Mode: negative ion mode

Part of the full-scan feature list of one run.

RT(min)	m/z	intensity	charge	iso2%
18.93	395.769	5.1e0	-	-
18.93	183.019	1.3e1	-	-
18.94	206.974	2.1e1	-	-
18.94	190.876	7.4e0	-	-
18.95	145.935	1.4e1	-	-
18.95	178.981	1.0e1	-	-
18.95	160.896	1.0e1	-	-
18.96	174.880	1.6e1	-	-
18.96	162.895	1.5e1	-	-
18.97	118.995	1.1e1	-	-
18.98	262.857	1.7e1	-	-
18.98	307.855	1.4e1	-	-
18.98	134.992	1.3e1	-	-
18.99	150.919	1.1e1	-	-
18.99	118.945	5.1e0	-	-
19.00	190.929	2.6e1	-	-
19.00	190.883	9.1e0	-	-
19.00	129.884	7.1e0	-	-
19.01	158.895	8.1e0	-	-
19.01	117.940	5.1e0	-	-
19.02	159.896	1.2e1	-	-
19.04	217.864	1.6e1	-	-
19.04	146.938	2.6e1	-	-
19.04	218.875	1.3e1	-	-
19.05	263.866	1.7e1	-	-
19.05	136.913	5.1e0	-	-
19.06	263.872	1.7e1	-	-
19.06	156.897	1.3e1	-	-
19.07	262.856	1.5e1	-	-
19.08	180.901	6.1e0	-	-
19.08	100.932	6.1e0	-	-
19.09	101.944	6.1e0	-	-
19.09	190.929	2.6e1	-	-
19.09	145.929	1.2e1	-	-
19.09	164.893	6.1e0	-	-
19.10	173.875	2.5e1	-	-
19.10	103.921	1.6e1	-	-
19.10	352.855	1.3e1	-	-
19.10	158.896	1.0e1	-	-
19.11	116.930	2.3e1	-	-
